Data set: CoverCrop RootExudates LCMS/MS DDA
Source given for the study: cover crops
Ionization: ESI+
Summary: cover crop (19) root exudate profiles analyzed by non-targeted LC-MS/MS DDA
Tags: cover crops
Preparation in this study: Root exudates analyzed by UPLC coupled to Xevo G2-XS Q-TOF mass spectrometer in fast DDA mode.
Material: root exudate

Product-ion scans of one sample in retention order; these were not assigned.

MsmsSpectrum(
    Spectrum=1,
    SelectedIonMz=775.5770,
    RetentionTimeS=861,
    ms2={775.5681: 100, 731.6147: 4, 707.6206: 5, 691.5349: 10, 636.2990: 6, 482.3737: 7, 392.1781: 5, 206.1347: 5, 176.1432: 5, 166.1285: 10}
)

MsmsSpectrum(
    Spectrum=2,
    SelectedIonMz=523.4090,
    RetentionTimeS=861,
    ms2={513.6113: 54, 496.2488: 96, 483.2077: 58, 441.8066: 42, 313.2354: 44, 283.1786: 42, 256.2144: 44, 210.9710: 100, 177.1157: 42, 107.0846: 46}
)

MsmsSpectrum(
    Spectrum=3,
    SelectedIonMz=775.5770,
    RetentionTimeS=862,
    ms2={775.5696: 100, 757.5998: 5, 738.4880: 5, 698.2174: 11, 633.4171: 5, 563.3685: 5, 301.0827: 5, 273.2170: 4, 208.1017: 4, 175.1309: 5}
)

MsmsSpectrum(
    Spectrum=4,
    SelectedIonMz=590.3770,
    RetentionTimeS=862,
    ms2={586.0620: 91, 571.4015: 66, 555.1222: 94, 526.4406: 100, 506.2395: 66, 449.7026: 69, 404.3270: 94, 369.8694: 94, 352.2308: 71, 211.1051: 74}
)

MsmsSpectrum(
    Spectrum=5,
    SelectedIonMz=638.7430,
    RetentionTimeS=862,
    ms2={624.0288: 53, 599.2706: 71, 578.9191: 74, 509.5919: 56, 496.3350: 100, 479.7906: 85, 225.1474: 68}
)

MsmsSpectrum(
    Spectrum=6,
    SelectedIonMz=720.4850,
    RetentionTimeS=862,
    ms2={720.4803: 100, 692.1357: 53, 676.5848: 23, 653.4112: 23, 628.9426: 26, 599.3958: 23, 502.2729: 30, 397.2649: 23, 391.1985: 26, 389.2386: 25}
)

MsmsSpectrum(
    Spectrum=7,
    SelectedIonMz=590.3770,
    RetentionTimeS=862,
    ms2={554.4353: 100, 531.4095: 71, 525.8252: 79, 465.0031: 66, 429.1338: 66, 424.7834: 61, 403.2066: 79, 363.3153: 58, 300.1944: 55, 277.2100: 53}
)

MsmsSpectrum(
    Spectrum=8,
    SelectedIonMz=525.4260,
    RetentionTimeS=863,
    ms2={517.9936: 61, 507.2989: 61, 442.9779: 73, 435.7422: 73, 242.2216: 67, 153.0566: 78, 133.0924: 100, 133.0854: 63, 91.0716: 93, 89.0615: 67}
)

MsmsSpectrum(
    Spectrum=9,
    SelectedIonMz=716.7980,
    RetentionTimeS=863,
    ms2={716.7886: 100, 689.5010: 22, 628.2658: 13, 627.7685: 11, 548.1839: 23, 529.2370: 14, 325.1273: 19, 266.9362: 9, 233.1731: 16, 117.0956: 16}
)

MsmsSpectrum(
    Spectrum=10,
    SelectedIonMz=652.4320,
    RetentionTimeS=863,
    ms2={652.4279: 83, 650.9253: 79, 610.9862: 69, 608.3756: 97, 607.3859: 72, 573.1046: 72, 453.8091: 100, 438.2585: 93, 244.1678: 79, 230.1601: 69}
)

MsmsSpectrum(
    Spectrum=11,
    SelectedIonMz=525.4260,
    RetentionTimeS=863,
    ms2={327.2121: 65, 309.1112: 44, 282.1769: 40, 282.0530: 46, 247.1631: 42, 190.1300: 44, 177.1110: 59, 133.0944: 100, 133.0877: 81, 89.0663: 65}
)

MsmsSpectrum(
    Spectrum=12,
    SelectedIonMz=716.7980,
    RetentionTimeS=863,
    ms2={716.7917: 100, 712.9488: 33, 670.4750: 19, 633.4370: 16, 556.3723: 18, 470.3375: 29, 417.3887: 13, 256.1287: 12, 178.1270: 25, 178.1068: 18}
)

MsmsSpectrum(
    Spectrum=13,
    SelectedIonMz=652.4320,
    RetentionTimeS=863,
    ms2={623.3727: 70, 608.4099: 70, 607.4095: 100, 574.5685: 87, 561.3307: 83, 495.2591: 93, 493.8799: 80, 387.1693: 80, 302.0927: 67, 234.1557: 67}
)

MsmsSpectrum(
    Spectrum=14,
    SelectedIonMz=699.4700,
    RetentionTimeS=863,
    ms2={699.4791: 100, 616.5272: 6, 615.9022: 13, 516.3427: 9, 447.2934: 6, 392.2570: 8, 273.1966: 13, 251.1774: 7, 233.1783: 9, 215.1469: 10}
)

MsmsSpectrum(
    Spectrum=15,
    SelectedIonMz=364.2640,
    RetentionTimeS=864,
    ms2={326.2752: 93, 320.2337: 70, 255.0216: 78, 249.1049: 89, 210.0647: 81, 195.0957: 100, 165.0141: 100, 149.0529: 93, 149.0206: 78, 130.0841: 78}
)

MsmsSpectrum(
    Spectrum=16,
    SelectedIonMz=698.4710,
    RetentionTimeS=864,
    ms2={698.4760: 100, 685.3127: 7, 657.5756: 11, 647.7498: 5, 557.3495: 6, 530.9639: 6, 429.3058: 7, 392.2503: 5, 355.1103: 5, 274.0412: 11}
)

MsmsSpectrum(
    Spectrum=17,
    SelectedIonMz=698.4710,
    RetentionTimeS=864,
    ms2={698.4723: 100, 624.3724: 4, 615.9428: 6, 545.3688: 4, 476.9249: 5, 413.3021: 3, 408.8442: 3, 273.0659: 3, 262.1957: 8, 145.0262: 4}
)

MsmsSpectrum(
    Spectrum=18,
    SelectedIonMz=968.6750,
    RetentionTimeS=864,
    ms2={968.6634: 100, 863.2352: 25, 813.4890: 26, 768.4552: 34, 686.0468: 33, 683.5215: 26, 626.4455: 39, 551.8984: 28, 549.0298: 51, 260.1394: 26}
)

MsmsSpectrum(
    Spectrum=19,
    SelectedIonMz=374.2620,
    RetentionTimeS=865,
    ms2={318.1966: 46, 280.1288: 37, 272.1201: 35, 267.0008: 35, 187.1419: 100, 175.0614: 35, 155.0701: 40, 149.1039: 42, 115.0149: 40, 101.1199: 35}
)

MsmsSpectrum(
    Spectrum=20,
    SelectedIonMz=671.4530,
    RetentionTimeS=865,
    ms2={649.4431: 61, 598.3056: 100, 564.3964: 44, 415.2654: 54, 372.2796: 43, 310.2051: 44, 255.1232: 47, 234.0790: 49, 134.0693: 43, 74.1001: 43}
)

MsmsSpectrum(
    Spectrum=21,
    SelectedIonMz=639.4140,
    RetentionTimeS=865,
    ms2={622.9193: 100, 622.6124: 65, 598.5118: 68, 566.4836: 68, 406.2378: 68, 298.2333: 65, 175.1282: 61}
)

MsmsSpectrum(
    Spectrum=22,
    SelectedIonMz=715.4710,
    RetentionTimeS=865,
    ms2={715.4609: 100, 701.3256: 63, 663.1498: 41, 432.2715: 41, 302.2137: 41, 292.3177: 59, 254.1753: 41, 244.1525: 40, 163.1553: 48, 111.1159: 41}
)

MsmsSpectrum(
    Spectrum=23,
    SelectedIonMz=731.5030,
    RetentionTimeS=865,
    ms2={651.5836: 51, 642.4067: 51, 630.5179: 51, 627.6127: 71, 574.3240: 49, 573.9057: 49, 267.1758: 66, 231.0684: 100, 133.0747: 63, 124.0777: 46}
)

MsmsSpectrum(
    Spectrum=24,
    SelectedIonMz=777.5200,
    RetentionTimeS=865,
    ms2={763.4296: 83, 721.5194: 88, 693.5046: 55, 693.4728: 67, 636.4072: 100, 540.3393: 57, 526.3967: 79, 505.3560: 74, 423.0816: 55, 345.2517: 81}
)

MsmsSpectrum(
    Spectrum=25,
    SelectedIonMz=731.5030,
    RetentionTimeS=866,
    ms2={555.4955: 62, 554.8577: 62, 487.7396: 100, 439.4258: 69, 332.2380: 62, 294.7027: 54, 215.1495: 69, 131.0635: 56, 123.0430: 59, 69.0444: 77}
)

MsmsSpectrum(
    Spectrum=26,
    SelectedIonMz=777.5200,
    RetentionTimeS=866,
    ms2={777.5227: 100, 721.4604: 6, 662.4270: 5, 642.7354: 8, 603.3836: 8, 569.3572: 6, 482.8246: 5, 288.0818: 9, 283.2932: 5, 220.1663: 8}
)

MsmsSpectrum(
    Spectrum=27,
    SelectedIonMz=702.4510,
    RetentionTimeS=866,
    ms2={702.4572: 100, 673.1275: 12, 662.1165: 7, 621.8055: 7, 503.2886: 6, 456.8510: 8, 371.2240: 7, 327.2039: 7, 279.2082: 18, 178.1151: 7}
)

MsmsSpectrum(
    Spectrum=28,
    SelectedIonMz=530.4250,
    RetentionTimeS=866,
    ms2={521.5527: 72, 431.1704: 79, 369.9719: 79, 368.0316: 69, 365.3112: 72, 292.1199: 79, 277.0968: 69, 232.1385: 69, 187.0734: 100, 106.0723: 72}
)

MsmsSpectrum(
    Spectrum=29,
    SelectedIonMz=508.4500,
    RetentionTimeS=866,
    ms2={248.1709: 8, 211.1640: 9, 211.1543: 10, 210.1494: 100, 182.1498: 8, 132.0854: 7, 128.0768: 16, 128.0677: 23, 111.0456: 15, 100.0811: 6}
)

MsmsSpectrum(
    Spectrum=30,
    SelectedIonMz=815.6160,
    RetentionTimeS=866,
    ms2={815.6183: 100, 787.6113: 6, 786.5234: 7, 718.5052: 11, 699.1508: 7, 686.5356: 6, 561.4119: 7, 398.1521: 7, 319.2196: 6, 157.1223: 6}
)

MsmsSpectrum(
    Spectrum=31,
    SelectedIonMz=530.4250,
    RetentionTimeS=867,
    ms2={522.9348: 39, 489.0545: 37, 484.3228: 42, 371.1448: 42, 347.2875: 47, 341.1480: 100, 289.1795: 33, 271.1501: 51, 259.1350: 46, 235.0133: 47}
)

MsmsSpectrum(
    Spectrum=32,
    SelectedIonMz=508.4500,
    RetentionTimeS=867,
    ms2={293.0728: 9, 248.1621: 6, 211.1539: 7, 210.1548: 43, 210.1465: 100, 128.0682: 23, 111.0448: 26, 101.0588: 7, 100.0798: 5, 95.0848: 5}
)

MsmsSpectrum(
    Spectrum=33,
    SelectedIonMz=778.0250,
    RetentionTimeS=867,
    ms2={778.0308: 100, 729.4745: 4, 703.5228: 4, 693.4911: 8, 680.6761: 7, 611.3964: 9, 606.6628: 3, 576.5054: 3, 259.1286: 3, 198.9814: 7}
)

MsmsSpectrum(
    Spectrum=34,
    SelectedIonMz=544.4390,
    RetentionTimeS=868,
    ms2={544.4445: 100, 503.4081: 42, 503.2471: 27, 372.9779: 31, 316.2045: 64, 291.1276: 27, 289.1790: 32, 239.1575: 28, 237.2113: 32, 156.0994: 27}
)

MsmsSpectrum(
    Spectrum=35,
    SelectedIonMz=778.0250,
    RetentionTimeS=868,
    ms2={751.1630: 90, 740.4717: 100, 733.5057: 90, 692.4713: 86, 630.9410: 76, 590.8187: 97, 498.3195: 79, 457.8165: 79, 406.7268: 83, 374.2118: 79}
)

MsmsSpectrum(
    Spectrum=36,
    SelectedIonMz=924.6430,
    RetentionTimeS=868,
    ms2={924.6376: 100, 905.5890: 9, 882.1002: 10, 879.6505: 16, 728.7298: 26, 448.1062: 16, 432.8540: 11, 356.7876: 10, 341.3381: 12, 282.2121: 12}
)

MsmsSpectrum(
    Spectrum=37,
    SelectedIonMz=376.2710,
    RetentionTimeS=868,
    ms2={294.1937: 46, 266.2129: 60, 265.0154: 42, 252.9738: 46, 193.0139: 100, 176.0540: 40, 134.1027: 52, 120.0464: 48}
)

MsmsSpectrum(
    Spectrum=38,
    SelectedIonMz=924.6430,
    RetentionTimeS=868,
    ms2={924.6371: 100, 863.2234: 8, 775.0254: 7, 531.9473: 5, 446.1275: 6, 375.1996: 5, 356.2924: 10, 341.3464: 5, 215.1541: 9, 149.0765: 13}
)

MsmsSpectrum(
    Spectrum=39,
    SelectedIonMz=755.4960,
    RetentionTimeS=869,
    ms2={717.5401: 48, 586.8951: 100, 535.8524: 68, 530.4879: 50, 502.0990: 53, 468.9901: 95, 434.9465: 62, 335.2106: 55, 233.1626: 48, 87.0430: 53}
)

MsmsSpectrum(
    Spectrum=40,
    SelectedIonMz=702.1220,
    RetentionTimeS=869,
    ms2={702.1206: 100, 674.1902: 20, 656.3835: 16, 543.8000: 47, 388.2630: 15, 385.2473: 16, 380.7603: 22, 284.3140: 23, 277.1136: 16, 117.0893: 16}
)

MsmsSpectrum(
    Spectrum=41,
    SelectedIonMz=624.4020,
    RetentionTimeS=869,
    ms2={597.5403: 65, 570.3282: 100, 441.0135: 97, 417.1668: 57, 363.2169: 49, 303.1985: 49, 261.0732: 57, 223.0949: 65, 219.0958: 73, 157.1185: 51}
)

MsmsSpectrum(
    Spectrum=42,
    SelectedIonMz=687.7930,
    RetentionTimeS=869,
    ms2={687.7891: 100, 666.7657: 11, 660.4167: 15, 647.4988: 24, 506.3535: 14, 459.3347: 8, 362.9170: 13, 327.2576: 19, 293.2150: 7, 127.0974: 7}
)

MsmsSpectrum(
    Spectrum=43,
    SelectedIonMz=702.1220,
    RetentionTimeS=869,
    ms2={702.1320: 100, 680.4578: 7, 657.6224: 5, 423.2166: 8, 298.9914: 8, 273.2027: 11, 265.1886: 5, 192.9706: 5, 144.0784: 10, 117.0789: 9}
)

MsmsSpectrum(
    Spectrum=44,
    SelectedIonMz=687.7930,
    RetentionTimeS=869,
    ms2={673.7863: 37, 661.3853: 51, 590.7390: 54, 503.3142: 100, 335.2949: 30, 327.2664: 32, 327.2497: 28, 223.1631: 25, 212.9484: 28, 60.0802: 27}
)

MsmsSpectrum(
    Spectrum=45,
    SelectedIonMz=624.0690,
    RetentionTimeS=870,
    ms2={583.5059: 55, 583.2875: 44, 582.9673: 60, 515.0599: 51, 473.7275: 45, 330.9983: 36, 309.2043: 100, 179.1224: 73, 176.0351: 47, 147.0125: 78}
)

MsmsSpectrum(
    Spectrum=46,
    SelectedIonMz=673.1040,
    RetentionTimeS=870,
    ms2={673.1064: 100, 655.4282: 12, 639.4107: 25, 632.9418: 14, 632.4000: 13, 630.6126: 19, 609.7476: 12, 278.2942: 26, 155.1454: 19, 134.0936: 11}
)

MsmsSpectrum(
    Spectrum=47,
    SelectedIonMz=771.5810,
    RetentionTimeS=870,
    ms2={697.5877: 100, 664.3659: 86, 562.0593: 75, 463.0988: 86, 457.2917: 89, 409.1455: 71, 189.1224: 71, 163.0475: 71, 154.0987: 71, 85.1071: 100}
)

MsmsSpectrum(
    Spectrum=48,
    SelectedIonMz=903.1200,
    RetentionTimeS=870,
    ms2={875.5644: 35, 874.6064: 59, 873.6077: 35, 792.5656: 91, 764.6289: 38, 683.2809: 35, 669.5275: 54, 569.4166: 53, 512.4269: 28, 115.0848: 100}
)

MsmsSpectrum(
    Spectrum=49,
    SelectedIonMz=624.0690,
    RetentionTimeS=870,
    ms2={606.4933: 45, 469.3164: 59, 416.1139: 57, 396.4107: 52, 395.1431: 75, 357.3200: 100, 219.0407: 64, 217.0860: 75, 158.9102: 41, 147.0028: 77}
)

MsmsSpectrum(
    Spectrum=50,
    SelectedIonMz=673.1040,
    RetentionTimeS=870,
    ms2={657.3916: 65, 576.3566: 44, 559.3141: 44, 543.4730: 100, 417.2710: 58, 383.1384: 65, 351.1401: 58, 332.2534: 56, 317.2104: 79, 164.0816: 44}
)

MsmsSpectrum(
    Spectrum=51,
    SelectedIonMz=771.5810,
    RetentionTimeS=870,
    ms2={771.5767: 100, 757.0910: 5, 750.1169: 5, 628.4155: 11, 607.4340: 5, 515.3734: 5, 501.1050: 11, 369.0355: 4, 261.7067: 8, 137.1054: 4}
)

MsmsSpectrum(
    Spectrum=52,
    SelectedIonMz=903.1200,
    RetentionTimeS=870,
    ms2={903.1193: 100, 840.8024: 2, 835.0118: 2, 822.9665: 3, 757.6674: 2, 715.4593: 2, 704.5456: 6, 701.5710: 2, 603.5446: 3, 584.1611: 3}
)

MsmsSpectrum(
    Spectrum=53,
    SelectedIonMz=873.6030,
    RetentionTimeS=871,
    ms2={873.6005: 100, 857.6569: 1, 831.6069: 1, 664.4526: 1, 624.2285: 1, 575.3862: 1}
)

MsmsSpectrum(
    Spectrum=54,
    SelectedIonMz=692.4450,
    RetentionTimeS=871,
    ms2={675.5915: 60, 664.4601: 74, 660.4783: 100, 590.7063: 80, 576.5839: 60, 468.2821: 63, 431.3002: 63, 425.3189: 77, 408.9464: 71, 371.1693: 66}
)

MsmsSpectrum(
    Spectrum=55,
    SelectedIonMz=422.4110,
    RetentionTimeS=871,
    ms2={341.3616: 8, 340.3589: 100, 291.2013: 4}
)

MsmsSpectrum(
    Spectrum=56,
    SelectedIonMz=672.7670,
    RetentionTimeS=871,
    ms2={632.9756: 54, 572.2704: 50, 521.4191: 92, 503.3209: 69, 459.2718: 58, 455.3363: 73, 413.0222: 62, 313.7034: 52, 177.1210: 100, 106.9690: 44}
)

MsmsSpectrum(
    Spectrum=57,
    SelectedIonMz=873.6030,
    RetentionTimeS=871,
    ms2={873.6017: 100, 734.7281: 1, 712.8467: 1, 688.1146: 1, 680.4725: 1, 610.4475: 1, 411.3319: 1, 404.8988: 1}
)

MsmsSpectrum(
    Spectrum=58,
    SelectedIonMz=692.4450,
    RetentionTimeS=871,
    ms2={692.4524: 100, 657.5425: 7, 657.4954: 7, 635.3881: 13, 477.3391: 7, 424.3405: 6, 397.2478: 6, 331.1991: 7, 133.0924: 6, 107.9693: 9}
)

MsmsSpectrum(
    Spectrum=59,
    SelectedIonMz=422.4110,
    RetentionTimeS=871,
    ms2={341.3607: 21, 340.3578: 100}
)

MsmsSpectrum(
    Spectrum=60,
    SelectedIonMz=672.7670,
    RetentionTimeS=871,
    ms2={672.7640: 100, 633.0316: 22, 628.4608: 26, 626.1619: 29, 463.1699: 26, 445.8409: 39, 352.0529: 38, 296.2687: 25, 177.1081: 22, 115.0867: 32}
)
